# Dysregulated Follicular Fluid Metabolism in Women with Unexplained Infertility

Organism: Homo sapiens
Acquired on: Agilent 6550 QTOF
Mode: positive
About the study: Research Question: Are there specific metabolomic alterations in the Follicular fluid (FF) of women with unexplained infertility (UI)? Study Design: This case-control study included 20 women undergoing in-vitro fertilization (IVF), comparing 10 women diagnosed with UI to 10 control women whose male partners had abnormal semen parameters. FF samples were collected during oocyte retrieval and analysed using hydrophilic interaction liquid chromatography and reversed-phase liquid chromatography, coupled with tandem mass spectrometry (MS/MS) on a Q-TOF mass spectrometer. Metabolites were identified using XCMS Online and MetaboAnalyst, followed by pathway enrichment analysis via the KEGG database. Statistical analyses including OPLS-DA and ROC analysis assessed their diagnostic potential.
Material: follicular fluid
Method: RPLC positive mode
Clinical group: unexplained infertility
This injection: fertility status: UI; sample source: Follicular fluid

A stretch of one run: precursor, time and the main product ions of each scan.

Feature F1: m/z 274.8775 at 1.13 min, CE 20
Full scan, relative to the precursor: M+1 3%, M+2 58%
x = 158.9621, h = 100 | x = 217.0656, h = 85 | x = 112.0331, h = 48 | x = 220.0866, h = 37 | x = 152.0781, h = 34 | x = 152.1038, h = 31 | x = 143.0296, h = 31 | x = 187.1500, h = 30 | x = 156.1327, h = 28 | x = 185.0364, h = 27 | x = 175.0237, h = 26 | x = 259.1097, h = 23 | x = 109.0271, h = 22 | x = 156.0979, h = 22

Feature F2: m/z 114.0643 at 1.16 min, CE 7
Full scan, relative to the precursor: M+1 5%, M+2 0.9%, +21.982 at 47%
x = 114.0640, h = 100 | x = 114.1005, h = 2 | x = 113.0455, h = 1 | x = 113.0674, h = 1 | x = 113.1414, h = 1

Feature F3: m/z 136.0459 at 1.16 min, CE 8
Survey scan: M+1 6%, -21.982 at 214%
x = 136.0454, h = 100 | x = 108.0767, h = 16 | x = 110.0331, h = 9

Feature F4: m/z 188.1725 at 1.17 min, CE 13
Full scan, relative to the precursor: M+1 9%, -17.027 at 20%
x = 100.0737, h = 100 | x = 146.0576, h = 72 | x = 188.1720, h = 31 | x = 171.1469, h = 27 | x = 118.0629, h = 26 | x = 144.0769, h = 10 | x = 130.0466, h = 10 | x = 101.0768, h = 10 | x = 142.0625, h = 9 | x = 170.0562, h = 7 | x = 127.0515, h = 7 | x = 172.1488, h = 7 | x = 112.1084, h = 5 | x = 117.0987, h = 5

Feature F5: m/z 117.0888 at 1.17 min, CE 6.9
x = 103.0533, h = 100 | x = 100.0733, h = 61 | x = 117.0873, h = 16

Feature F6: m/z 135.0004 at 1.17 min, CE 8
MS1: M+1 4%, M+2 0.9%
x = 134.9999, h = 100 | x = 116.1037, h = 48 | x = 120.0757, h = 30 | x = 119.0462, h = 28 | x = 119.0323, h = 25 | x = 120.0437, h = 16

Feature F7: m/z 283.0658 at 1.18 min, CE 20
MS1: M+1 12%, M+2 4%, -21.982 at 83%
x = 283.0659, h = 100 | x = 150.0743, h = 28 | x = 157.1289, h = 4 | x = 152.9561, h = 2 | x = 100.0710, h = 2 | x = 140.9550, h = 2 | x = 227.0748, h = 1 | x = 265.0917, h = 1 | x = 239.0372, h = 1

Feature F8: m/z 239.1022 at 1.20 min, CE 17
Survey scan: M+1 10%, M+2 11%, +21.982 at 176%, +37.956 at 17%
x = 239.1022, h = 100 | x = 131.1153, h = 27 | x = 152.0349, h = 7 | x = 112.0973, h = 4 | x = 143.1158, h = 3 | x = 128.0917, h = 3 | x = 192.0515, h = 2 | x = 221.0929, h = 2 | x = 237.0874, h = 2 | x = 132.1182, h = 1 | x = 164.0345, h = 1 | x = 113.1051, h = 1 | x = 181.0226, h = 1 | x = 120.0074, h = 1

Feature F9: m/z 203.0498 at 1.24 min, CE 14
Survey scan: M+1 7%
x = 100.0738, h = 100 | x = 146.0564, h = 78 | x = 203.0526, h = 43 | x = 144.0019, h = 36 | x = 188.0656, h = 34 | x = 104.0363, h = 32 | x = 190.0125, h = 27 | x = 102.0531, h = 22 | x = 164.0257, h = 20 | x = 144.9899, h = 17 | x = 147.0604, h = 17 | x = 127.0199, h = 16 | x = 142.0626, h = 16 | x = 116.0684, h = 14

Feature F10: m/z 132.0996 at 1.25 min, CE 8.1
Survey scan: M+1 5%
x = 132.0986, h = 100 | x = 103.0565, h = 10 | x = 115.0507, h = 9 | x = 117.0534, h = 8 | x = 104.0452, h = 4 | x = 106.0042, h = 3

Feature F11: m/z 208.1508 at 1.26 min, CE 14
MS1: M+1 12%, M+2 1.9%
x = 208.1517, h = 100 | x = 146.1153, h = 64 | x = 120.0781, h = 31 | x = 132.0993, h = 16 | x = 150.1091, h = 11 | x = 121.0819, h = 6 | x = 147.1201, h = 5 | x = 114.0886, h = 5 | x = 104.0667, h = 5 | x = 133.1024, h = 4 | x = 104.0516, h = 4 | x = 120.0544, h = 3 | x = 122.0952, h = 3 | x = 105.9581, h = 2

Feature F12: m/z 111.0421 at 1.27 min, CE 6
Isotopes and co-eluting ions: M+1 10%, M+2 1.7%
x = 111.0421, h = 100 | x = 111.0791, h = 13 | x = 110.0606, h = 4
